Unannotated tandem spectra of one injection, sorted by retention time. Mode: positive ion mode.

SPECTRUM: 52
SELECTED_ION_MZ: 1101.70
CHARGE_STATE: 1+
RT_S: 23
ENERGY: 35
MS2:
1083.60 23.4
1043.39 18.0
891.27 4.9
665.17 100.0
647.24 21.6
632.15 4.5
607.30 13.3
486.34 7.8
485.37 13.6
339.10 5.0

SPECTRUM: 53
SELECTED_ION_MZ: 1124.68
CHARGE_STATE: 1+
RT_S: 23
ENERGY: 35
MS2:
1106.56 28.3
1105.53 21.6
1067.58 6.0
1066.57 100.0
1065.54 89.4
1038.61 6.9
1037.59 5.0
995.53 8.6
994.57 8.4
863.39 4.0

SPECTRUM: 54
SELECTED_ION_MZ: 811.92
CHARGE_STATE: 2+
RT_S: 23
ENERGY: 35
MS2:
1222.46 8.6
1166.45 7.7
1165.47 17.0
1164.55 8.0
788.55 15.4
736.94 100.0
722.78 13.2
681.39 7.5
680.40 63.4
666.53 18.6

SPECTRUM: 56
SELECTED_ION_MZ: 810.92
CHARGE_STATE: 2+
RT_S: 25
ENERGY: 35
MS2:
1221.46 12.4
1165.46 10.2
1164.42 19.2
788.09 13.3
737.36 9.0
736.53 100.0
722.97 10.4
722.31 10.7
679.98 65.0
666.01 22.6

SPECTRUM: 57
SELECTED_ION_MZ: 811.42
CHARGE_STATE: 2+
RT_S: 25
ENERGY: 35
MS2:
1222.59 12.0
1165.49 25.6
1164.38 13.8
788.35 16.5
737.49 23.0
736.68 100.0
722.73 16.5
680.99 21.1
680.11 72.5
666.50 24.5

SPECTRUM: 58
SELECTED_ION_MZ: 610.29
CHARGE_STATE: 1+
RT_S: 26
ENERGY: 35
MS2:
577.24 17.7
449.16 22.6
448.15 100.0
436.15 12.9
398.23 19.0
397.25 77.7
368.17 8.0
365.24 13.1
236.22 7.3
195.13 16.4

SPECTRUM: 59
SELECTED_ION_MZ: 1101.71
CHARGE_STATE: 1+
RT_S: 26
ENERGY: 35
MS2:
1083.48 25.5
1043.39 25.2
892.30 5.7
665.31 100.0
647.27 32.4
607.24 13.8
486.19 7.7
485.21 17.5
391.14 6.8
339.18 5.4

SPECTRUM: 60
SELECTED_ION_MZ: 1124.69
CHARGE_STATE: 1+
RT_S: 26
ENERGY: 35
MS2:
1106.52 27.1
1105.53 19.8
1067.62 5.5
1066.57 100.0
1065.55 89.0
1038.58 5.5
1037.71 5.9
995.56 8.2
994.51 7.7
864.45 4.3

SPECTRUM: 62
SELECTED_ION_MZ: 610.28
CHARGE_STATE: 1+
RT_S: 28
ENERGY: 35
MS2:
577.20 20.5
449.16 26.5
448.11 100.0
436.10 15.5
398.24 20.9
397.21 88.8
368.20 9.3
365.24 12.2
236.16 7.5
195.15 17.8

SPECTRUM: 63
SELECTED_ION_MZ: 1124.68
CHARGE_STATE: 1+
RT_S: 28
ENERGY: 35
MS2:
1106.56 27.4
1105.56 12.8
1096.56 4.1
1067.52 8.9
1066.56 100.0
1065.56 57.6
1038.53 7.5
995.49 9.4
994.49 6.0
863.34 3.4

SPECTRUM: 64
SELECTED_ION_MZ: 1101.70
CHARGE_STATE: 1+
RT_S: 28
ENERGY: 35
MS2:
1083.49 21.9
1043.39 19.2
988.32 5.3
891.38 5.1
665.20 100.0
647.24 21.3
607.26 8.1
486.23 8.4
485.23 13.7
339.18 5.1

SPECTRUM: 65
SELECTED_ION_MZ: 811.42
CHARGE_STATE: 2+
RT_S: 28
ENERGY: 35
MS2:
1222.44 13.1
1165.52 24.1
1164.55 18.1
788.24 18.5
737.03 100.0
736.40 53.7
722.72 28.8
680.97 17.8
680.13 85.9
666.19 28.4

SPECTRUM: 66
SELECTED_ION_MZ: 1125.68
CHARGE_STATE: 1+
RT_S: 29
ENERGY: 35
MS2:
1107.55 34.9
1097.45 4.2
1068.69 6.4
1067.60 100.0
1066.72 19.9
1039.64 5.5
996.51 8.8
995.64 3.0
950.56 2.7
865.38 3.2

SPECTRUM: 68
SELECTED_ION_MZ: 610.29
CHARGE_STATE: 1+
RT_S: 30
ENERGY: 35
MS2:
577.25 19.4
449.16 24.7
448.15 100.0
436.08 12.8
398.25 20.6
397.21 76.4
368.17 9.1
365.25 12.4
236.26 7.7
195.08 15.0

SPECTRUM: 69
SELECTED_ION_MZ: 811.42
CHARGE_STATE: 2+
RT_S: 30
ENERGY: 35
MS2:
1221.40 10.6
1165.44 18.8
1164.45 22.2
788.48 11.1
737.35 25.4
736.61 100.0
722.65 19.8
680.47 53.5
679.73 29.0
666.01 24.1

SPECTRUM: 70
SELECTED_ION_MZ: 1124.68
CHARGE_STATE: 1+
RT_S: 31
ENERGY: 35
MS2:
1106.56 25.8
1105.56 9.1
1067.61 7.8
1066.52 100.0
1065.51 38.7
1038.59 6.4
1037.70 2.6
995.55 9.2
994.50 3.6
864.37 3.3

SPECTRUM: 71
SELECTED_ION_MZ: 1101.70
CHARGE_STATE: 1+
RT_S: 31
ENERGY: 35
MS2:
1083.47 21.4
1043.41 17.6
892.29 4.8
891.54 4.8
665.19 100.0
647.28 28.4
607.42 8.1
486.27 10.0
485.32 14.4
339.12 6.6

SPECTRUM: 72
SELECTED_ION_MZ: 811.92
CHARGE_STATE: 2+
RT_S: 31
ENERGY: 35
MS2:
1166.46 14.0
1165.50 26.7
789.02 14.8
788.25 14.5
737.43 65.1
736.75 100.0
723.18 25.9
680.93 41.2
680.22 78.1
666.21 24.2

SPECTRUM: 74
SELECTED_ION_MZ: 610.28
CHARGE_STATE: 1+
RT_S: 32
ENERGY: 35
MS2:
577.27 17.8
449.30 23.6
448.21 100.0
436.19 11.9
398.20 20.1
397.18 74.2
368.33 7.8
365.19 13.6
236.22 7.7
195.21 19.3

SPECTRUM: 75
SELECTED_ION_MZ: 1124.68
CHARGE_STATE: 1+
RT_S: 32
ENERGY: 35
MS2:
1106.57 25.8
1105.75 8.5
1096.60 3.6
1067.56 7.8
1066.62 100.0
1065.78 40.6
1038.58 5.9
995.59 6.3
994.79 4.2
864.39 4.1

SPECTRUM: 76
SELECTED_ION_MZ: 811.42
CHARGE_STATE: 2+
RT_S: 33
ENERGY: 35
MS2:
1165.43 25.8
1164.47 26.0
788.12 35.2
736.94 100.0
736.26 86.1
722.62 31.8
680.56 92.0
679.74 42.1
666.39 20.1
665.75 20.5

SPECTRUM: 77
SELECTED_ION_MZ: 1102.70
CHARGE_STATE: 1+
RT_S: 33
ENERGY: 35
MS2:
1084.62 30.5
1083.90 8.4
1044.22 24.8
666.27 100.0
665.14 58.0
648.32 27.7
647.27 24.7
487.31 12.4
486.24 16.7
339.35 8.0

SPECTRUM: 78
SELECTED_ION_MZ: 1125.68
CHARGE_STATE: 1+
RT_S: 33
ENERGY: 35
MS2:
1107.59 25.9
1106.59 8.5
1097.47 4.2
1068.61 4.4
1067.57 100.0
1066.64 48.4
1065.70 4.7
1039.64 5.7
996.51 9.9
995.60 3.7

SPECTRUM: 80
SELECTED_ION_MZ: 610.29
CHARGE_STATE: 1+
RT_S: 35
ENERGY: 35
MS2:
577.21 18.9
449.15 27.6
448.16 100.0
436.09 12.2
398.35 23.4
397.27 79.9
368.20 7.8
365.22 10.0
236.21 9.2
195.12 14.6

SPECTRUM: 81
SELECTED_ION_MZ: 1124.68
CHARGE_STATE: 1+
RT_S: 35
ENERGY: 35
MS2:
1106.53 26.6
1105.55 20.5
1067.68 5.6
1066.58 100.0
1065.59 87.5
1038.58 7.1
1037.64 4.2
995.57 8.0
994.55 8.5
863.42 4.1

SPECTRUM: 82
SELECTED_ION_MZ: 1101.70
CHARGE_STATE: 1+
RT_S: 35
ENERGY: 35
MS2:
1083.51 22.0
1043.27 24.2
892.20 8.0
891.29 5.2
665.29 100.0
647.32 21.1
607.34 9.3
486.26 6.5
485.34 16.2
339.22 4.8

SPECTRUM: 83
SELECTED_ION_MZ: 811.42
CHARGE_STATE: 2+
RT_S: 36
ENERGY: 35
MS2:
1221.48 9.2
1165.44 14.0
1164.40 19.1
788.03 14.5
737.41 12.4
736.55 100.0
723.02 13.0
680.06 67.3
666.42 10.3
665.81 10.8

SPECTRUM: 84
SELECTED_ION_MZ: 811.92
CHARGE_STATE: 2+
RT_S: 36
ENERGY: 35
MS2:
1222.46 14.0
1165.47 26.7
788.94 13.1
788.28 14.6
737.48 60.6
736.71 100.0
722.99 26.9
680.95 39.2
680.19 64.9
666.17 23.4

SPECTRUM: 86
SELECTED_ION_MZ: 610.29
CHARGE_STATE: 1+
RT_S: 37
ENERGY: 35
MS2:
578.26 8.3
577.18 19.3
449.22 24.2
448.17 100.0
436.12 14.0
398.30 20.5
397.21 77.1
368.13 10.2
365.23 12.9
195.16 15.6

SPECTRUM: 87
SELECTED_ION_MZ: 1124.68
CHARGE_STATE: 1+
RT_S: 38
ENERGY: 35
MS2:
1106.57 25.8
1105.51 19.8
1067.62 6.0
1066.56 100.0
1065.58 91.2
1038.56 6.3
1037.57 4.3
995.50 8.3
994.51 7.9
864.43 3.6

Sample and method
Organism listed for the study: Spinacia oleracea
Acquired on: LTQ-FT (Thermo Fisher Scientific)
Sample: organism: Spinacia oleracea; cultivar: Kurohaminstarland; treatment: UV cut film
